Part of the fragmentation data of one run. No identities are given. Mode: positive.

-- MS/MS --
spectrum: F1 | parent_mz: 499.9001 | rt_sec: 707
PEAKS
159.0390:18
170.0700:5
227.0572:100
228.0601:11
295.0695:11
363.0970:16
479.3937:6
496.8030:36
497.8079:22
498.0576:8

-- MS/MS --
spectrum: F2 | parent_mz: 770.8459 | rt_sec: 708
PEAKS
159.0363:15
227.0561:100
363.0988:34
431.1158:53
432.1245:13
499.1317:42
500.1297:11
567.1480:24
635.1727:16
703.1863:15

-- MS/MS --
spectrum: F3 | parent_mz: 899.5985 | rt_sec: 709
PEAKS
227.0553:16
533.5005:31
534.5060:22
535.5136:41
536.5182:14
620.5825:37
621.5924:100
622.5947:34
623.5993:11
813.9457:8

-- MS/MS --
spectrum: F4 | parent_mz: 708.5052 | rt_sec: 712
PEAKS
439.4062:38
440.4154:30
495.4956:100
496.4997:22
497.5009:12
551.5811:67
552.5968:24
607.6697:23
663.7575:57
664.7614:42

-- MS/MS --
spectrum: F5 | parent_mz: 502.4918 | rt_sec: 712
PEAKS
134.1546:24
161.0432:56
185.9784:30
227.0582:100
365.1092:27
389.0316:29
458.6931:25
496.3062:27
499.6602:34
500.7530:43

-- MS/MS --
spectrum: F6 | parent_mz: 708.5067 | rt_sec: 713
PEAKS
439.4067:33
495.4952:100
496.4951:33
551.5806:61
552.5900:24
607.6664:18
663.7621:65
664.7665:29
665.7655:15
704.7825:9

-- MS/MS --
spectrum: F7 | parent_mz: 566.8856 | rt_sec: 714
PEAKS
159.0378:32
227.0572:100
295.0761:58
363.0926:98
364.1011:17
431.1163:49
432.0982:11
533.5612:13
563.6618:12
563.8130:11

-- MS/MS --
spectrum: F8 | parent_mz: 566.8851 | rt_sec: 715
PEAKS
159.0388:34
227.0583:100
228.0621:7
295.0773:21
296.0811:7
363.0978:86
364.1013:10
431.1153:73
432.1209:13
499.1455:9

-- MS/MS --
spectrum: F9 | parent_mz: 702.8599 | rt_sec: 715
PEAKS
159.0377:11
227.0596:61
228.0614:12
363.0967:37
431.1147:100
495.4969:20
499.1352:23
551.5868:16
567.1567:14
663.7613:23

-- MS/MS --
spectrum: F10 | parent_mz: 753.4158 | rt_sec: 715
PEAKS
94.1107:6
227.0528:25
448.1142:6
685.7607:100
686.7576:92
687.7621:26
709.7131:23
710.7147:23
711.7128:32
751.8132:7

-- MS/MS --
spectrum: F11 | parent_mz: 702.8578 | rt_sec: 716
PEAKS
159.0380:25
227.0581:59
363.0975:45
431.1176:100
432.1170:13
495.4998:14
499.1375:48
567.1555:33
635.1816:14
663.7628:57

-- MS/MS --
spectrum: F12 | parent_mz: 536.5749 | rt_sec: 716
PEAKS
422.3254:54
455.5146:45
462.4709:45
492.7844:46
497.2480:50
499.5013:51
533.5834:96
534.0768:100
534.6014:51
534.8102:47

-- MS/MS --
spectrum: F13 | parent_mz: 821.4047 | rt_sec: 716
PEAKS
155.1950:9
157.8050:9
159.0437:8
159.1676:8
227.0546:13
499.1295:8
685.7589:100
686.7626:23
687.7645:11
818.1351:9

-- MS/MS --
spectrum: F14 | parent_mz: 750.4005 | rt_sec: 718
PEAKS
227.0556:24
494.8072:13
685.7554:100
686.7601:30
687.7357:12
709.7157:56
710.7143:34
711.7156:51
712.7151:19
748.0601:21

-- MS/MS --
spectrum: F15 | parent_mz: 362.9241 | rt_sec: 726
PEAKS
145.1519:5
155.1150:5
159.0379:69
160.0390:5
227.0565:100
228.0616:5
331.6679:5
360.4145:11
361.3115:7
361.4145:7

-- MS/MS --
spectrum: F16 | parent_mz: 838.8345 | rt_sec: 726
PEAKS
159.0396:19
227.0572:100
228.0595:10
363.0959:31
431.1205:12
499.1379:10
567.1519:39
635.1743:37
703.1888:31
704.1869:15

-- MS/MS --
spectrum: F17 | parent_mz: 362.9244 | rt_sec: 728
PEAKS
159.0389:79
161.0459:8
217.7682:5
227.0585:100
228.0615:7
247.2878:5
343.1984:5
355.8035:5
360.4116:8
361.4210:14

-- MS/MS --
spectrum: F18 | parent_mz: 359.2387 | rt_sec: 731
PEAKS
153.0065:8
153.1839:7
158.9628:43
193.0809:7
226.8991:8
226.9500:52
261.0276:8
345.2365:7
357.2373:11
359.2385:100

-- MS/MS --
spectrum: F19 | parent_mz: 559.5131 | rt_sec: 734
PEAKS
159.0387:100
219.0180:88
227.0580:96
353.0513:61
355.0707:61
363.1028:69
431.1158:98
526.5879:81
556.7893:61
557.8032:62

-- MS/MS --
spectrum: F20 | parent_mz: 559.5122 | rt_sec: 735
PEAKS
227.0571:100
319.2766:44
332.0013:45
356.2374:56
357.3617:49
369.3146:48
400.2164:43
421.0738:56
525.5819:43
557.1219:48

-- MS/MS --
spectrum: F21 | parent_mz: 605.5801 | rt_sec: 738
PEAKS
201.0583:31
227.0593:33
295.0796:48
321.0210:31
405.1083:56
431.1096:39
522.8694:42
603.6902:100
603.8373:59
603.8976:33

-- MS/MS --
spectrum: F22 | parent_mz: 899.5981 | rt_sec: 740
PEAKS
460.3383:35
492.3678:48
505.3421:35
520.3696:100
533.3784:36
534.3873:38
606.4269:67
620.4454:44
621.4524:85
622.4589:44

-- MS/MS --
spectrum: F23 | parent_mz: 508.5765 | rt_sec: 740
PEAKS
159.0050:66
203.0785:59
227.0004:49
284.9875:63
304.3800:60
316.7412:50
384.3381:55
442.8964:60
506.5789:51
506.6938:100

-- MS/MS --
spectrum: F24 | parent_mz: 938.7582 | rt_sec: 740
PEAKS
227.0072:100
228.0056:18
234.2417:11
277.2414:17
295.0026:14
363.0020:18
431.0187:36
499.0253:23
573.3598:13
938.7488:15

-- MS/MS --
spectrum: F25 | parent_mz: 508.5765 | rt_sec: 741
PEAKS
246.7935:5
256.2673:10
371.1631:6
441.3048:5
464.5111:5
465.5198:5
469.2849:6
504.6127:6
506.5545:12
508.5813:100

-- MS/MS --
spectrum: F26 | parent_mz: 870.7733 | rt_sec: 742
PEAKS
158.9648:24
173.1402:10
219.1104:12
226.9516:100
330.7490:10
430.9141:17
498.8972:15
566.8903:33
634.8837:11
702.8683:17

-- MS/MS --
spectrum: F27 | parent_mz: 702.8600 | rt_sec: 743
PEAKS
158.9996:23
227.0044:100
295.0097:14
363.0121:38
364.0144:9
431.0144:67
431.1863:7
499.0187:20
567.0200:26
635.0263:11

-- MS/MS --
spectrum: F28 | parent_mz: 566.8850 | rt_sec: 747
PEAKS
159.0004:29
227.0034:100
295.0072:25
363.0115:75
364.0226:13
431.0117:48
520.6969:8
522.6772:9
523.6768:5
564.7335:6

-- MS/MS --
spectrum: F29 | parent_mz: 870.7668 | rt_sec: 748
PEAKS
227.0024:100
353.1854:12
363.0171:20
420.9168:12
431.0097:26
515.0939:12
567.0212:31
635.0178:17
867.7968:13
868.7568:12

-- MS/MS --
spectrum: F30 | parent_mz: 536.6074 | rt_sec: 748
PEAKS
106.9665:8
122.0546:7
127.0746:6
397.9115:6
492.5287:6
492.5660:9
494.5362:8
495.5398:8
534.5652:7
536.6124:100

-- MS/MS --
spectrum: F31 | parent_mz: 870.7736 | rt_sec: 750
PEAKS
158.9613:18
226.9514:100
242.9372:11
294.9409:24
362.9278:20
430.9093:27
498.9053:21
566.8892:17
702.8544:12
776.7944:12

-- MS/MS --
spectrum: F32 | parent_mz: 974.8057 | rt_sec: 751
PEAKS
226.9506:100
362.9246:61
430.9126:38
466.5416:21
467.5382:23
702.8554:30
770.8476:38
838.8369:39
872.8306:19
906.8193:21

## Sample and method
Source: Cyanobacteria
Mass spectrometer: maXis
Preparation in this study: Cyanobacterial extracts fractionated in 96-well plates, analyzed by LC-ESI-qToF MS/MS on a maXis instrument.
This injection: method: LC-ESI-qToF MS/MS, maXis
Study: Cyanobacteria
MassIVE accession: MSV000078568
